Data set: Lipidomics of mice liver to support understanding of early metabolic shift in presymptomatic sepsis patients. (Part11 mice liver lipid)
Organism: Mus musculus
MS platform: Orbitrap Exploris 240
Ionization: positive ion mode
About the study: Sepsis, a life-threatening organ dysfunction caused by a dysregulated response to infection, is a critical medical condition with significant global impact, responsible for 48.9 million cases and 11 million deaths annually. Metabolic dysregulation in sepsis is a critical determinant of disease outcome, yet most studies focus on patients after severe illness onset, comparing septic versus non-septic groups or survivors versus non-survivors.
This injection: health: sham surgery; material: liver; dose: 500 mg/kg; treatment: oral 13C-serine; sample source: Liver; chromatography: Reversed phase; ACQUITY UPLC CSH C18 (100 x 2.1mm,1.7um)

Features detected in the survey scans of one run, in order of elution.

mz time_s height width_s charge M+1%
588.259 121 2.4e5 2 - -
526.287 121 2.4e5 4 - -
232.928 121 2.3e5 82 - -
225.132 121 2.0e5 47 - -
239.149 121 1.5e5 13 - -
518.369 122 1.1e6 3 1 27
546.400 122 8.3e5 3 1 40
574.431 122 7.7e5 4 1 37
435.182 122 3.0e5 3 - -
560.416 122 2.6e5 3 - -
496.421 122 2.2e5 3 - -
848.515 122 1.8e5 3 - -
415.237 123 2.1e5 3 - -
328.285 123 1.6e5 3 - -
603.383 123 1.4e5 3 - -
512.416 124 1.5e5 51 - -
587.390 124 1.4e5 3 - -
285.221 124 2.8e5 9 - -
508.340 125 1.6e5 5 - -
716.611 128 3.5e5 5 1 19
727.599 128 1.5e5 5 - -
401.247 129 5.1e5 6 1 24
473.195 129 2.5e5 6 1 28
545.195 129 2.4e5 5 1 26
700.456 129 2.1e5 4 1 40
729.486 129 2.0e5 4 1 44
467.199 129 1.9e5 7 - -
865.443 129 1.8e5 5 1 43
505.206 129 1.8e5 6 1 27
654.332 129 1.8e5 5 - -
515.162 129 1.7e5 5 - -
748.994 129 1.4e5 3 2 73
470.368 129 1.3e5 38 - -
483.226 129 1.1e6 5 1 22
685.520 129 1.0e6 3 1 32
713.511 129 9.8e5 3 1 41
313.274 129 8.8e5 5 1 26
797.475 129 7.8e5 4 1 39
735.485 129 7.6e5 4 1 48
499.189 129 6.6e5 5 1 21
331.284 129 6.4e5 5 1 26
706.506 129 4.6e5 5 - -
399.259 129 4.5e5 5 1 27
515.396 129 4.4e5 3 - -
683.543 129 4.4e5 4 1 43
690.474 129 4.4e5 5 1 48
371.240 129 4.3e5 6 1 25
729.537 129 3.5e5 4 1 62
714.474 129 3.4e5 4 1 40
769.471 129 3.2e5 3 1 44
762.504 129 3.2e5 3 1 43
369.240 129 3.1e5 5 1 26
791.453 129 3.0e5 5 1 44
875.471 129 3.0e5 4 1 60
236.168 129 2.8e5 6 - -
437.218 129 2.6e5 5 1 29
712.514 129 2.5e5 3 - -
669.548 129 2.2e5 4 1 44
651.538 129 2.1e5 3 - -
704.584 129 1.8e5 5 1 56
551.214 129 1.8e5 7 1 41
432.227 129 1.5e5 5 - -
801.434 129 1.4e5 3 1 60
783.460 129 1.4e5 4 - -
913.419 129 1.3e5 4 - -
712.589 130 4.5e5 4 - -
538.387 130 3.5e5 5 - -
819.457 130 2.5e5 5 1 54
815.477 130 2.2e5 5 1 50
468.389 130 1.5e5 50 - -
798.426 130 1.4e5 3 1 54
567.177 131 4.1e5 5 - -
331.248 131 1.9e5 5 - -
203.086 131 1.8e5 9 - -
629.147 131 1.5e5 7 - -
314.342 131 1.4e5 7 - -
713.610 131 6.2e5 5 - -
728.622 131 6.2e5 6 1 45
741.640 131 4.0e5 7 - -
354.299 131 1.7e5 3 - -
727.627 131 1.4e5 5 - -
431.384 133 1.1e6 3 1 29
228.196 133 5.9e5 5 1 15
408.308 133 4.0e5 3 1 23
250.178 133 1.8e5 4 - -
304.300 133 1.5e5 51 - -
459.416 133 5.8e5 4 1 29
355.070 133 4.5e5 5 1 36
445.400 133 3.6e5 3 1 23
424.283 133 1.7e5 3 - -
617.399 134 5.7e5 5 1 33
476.217 134 1.7e5 4 - -
448.185 134 1.4e5 3 - -
484.417 135 1.9e5 4 - -
540.124 136 1.7e5 5 1 52
538.387 138 5.8e5 5 1 30
725.278 139 2.5e5 3 1 59
424.415 141 3.3e5 4 1 32
587.389 142 5.0e5 5 1 42
387.182 142 1.6e5 3 - -
371.240 143 2.0e5 5 1 23
466.426 143 1.8e5 4 1 41
517.140 143 1.6e5 4 1 29
643.414 143 1.2e6 7 1 41
429.089 145 2.8e5 4 1 44
582.208 145 2.7e5 4 1 47
445.400 145 1.8e5 4 1 28
431.384 145 6.5e5 3 1 28
459.416 145 4.6e5 4 1 30
228.196 145 4.2e5 4 1 16
496.340 145 1.9e5 5 1 29
244.191 145 1.5e5 4 - -
484.436 148 2.1e5 4 1 33
601.403 149 3.0e5 4 1 40
421.195 151 1.9e5 4 1 25
547.403 155 3.8e5 4 1 38
469.081 155 2.7e5 4 1 43
474.313 155 2.3e5 4 1 31
447.100 155 2.2e5 4 1 36
519.371 155 2.0e5 4 1 41
429.089 155 1.4e5 5 1 39
410.399 158 5.4e5 4 1 27
328.321 160 2.1e5 4 1 22
456.405 162 1.7e5 5 1 33
530.376 163 2.5e5 4 1 33
457.287 163 1.6e5 4 1 32
482.422 165 1.5e5 5 1 28
552.403 167 1.6e5 5 1 39
421.195 167 1.6e5 5 1 30
455.334 167 1.6e5 5 1 29
415.342 168 1.4e5 5 1 23
343.263 169 5.0e5 4 1 21
360.290 169 2.2e5 5 1 28
288.922 174 3.0e5 37 - -
642.210 175 1.2e6 5 1 63
389.112 175 1.1e6 5 1 40
241.074 175 7.7e5 4 - -
225.043 175 6.3e5 4 - -
672.203 175 5.2e5 5 - -
227.451 175 4.3e5 4 - -
224.063 175 1.2e6 5 - -
225.060 175 1.1e6 4 - -
655.206 175 5.6e5 5 - -
299.062 175 4.3e5 5 - -
684.257 176 8.7e5 4 1 57
282.905 176 4.7e5 54 - -
350.892 178 2.7e5 9 - -
312.362 179 4.1e5 5 - -
443.268 180 3.4e5 4 1 25
747.592 180 3.3e5 3 1 53
770.668 180 1.8e5 3 - -
588.418 181 4.2e5 4 1 35
214.918 181 3.4e5 56 - -
371.240 181 3.2e5 5 - -
515.329 181 2.7e5 4 1 37
560.386 181 2.1e5 4 1 34
236.168 181 1.8e5 5 - -
614.142 182 1.5e5 5 - -
319.263 186 5.5e5 4 1 22
350.254 186 1.8e5 23 - -
716.437 186 1.4e5 44 - -
591.462 187 3.5e5 3 1 41
848.516 187 3.0e5 7 1 53
613.443 187 2.5e5 4 1 30
453.254 187 2.3e5 5 - -
760.463 187 1.7e5 24 - -
370.368 187 1.7e5 4 - -
424.363 187 1.5e5 44 - -
1034.678 187 1.5e5 6 1 93
615.454 187 1.5e5 6 2 39
533.238 187 1.4e5 6 - -
527.220 188 4.5e5 5 - -
762.569 188 3.4e5 5 - -
875.520 188 2.8e5 5 1 85
501.227 188 2.7e5 6 - -
284.295 188 2.7e5 3 - -
236.168 188 2.6e5 6 - -
654.332 188 2.5e5 5 1 35
869.563 188 2.1e5 3 1 54
745.489 188 1.6e5 3 - -
629.438 188 1.6e5 5 1 52
859.538 188 1.6e5 4 - -
871.543 188 1.6e5 5 1 44
725.610 188 1.6e5 4 1 40
514.395 188 1.5e5 20 - -
760.648 188 1.5e5 4 - -
461.241 188 1.5e5 4 - -
460.258 188 1.4e5 6 - -
805.568 188 1.4e5 3 - -
769.574 188 1.5e6 4 1 42
741.582 188 1.3e6 4 1 41
202.078 188 1.0e6 5 - -
371.240 188 7.6e5 5 1 24
397.272 188 7.2e5 4 1 22
791.548 188 7.0e5 4 1 51
853.538 188 7.0e5 4 1 46
557.443 188 5.8e5 3 2 69
770.535 188 4.8e5 3 1 43
429.279 188 4.4e5 5 1 23
427.290 188 4.1e5 5 1 31
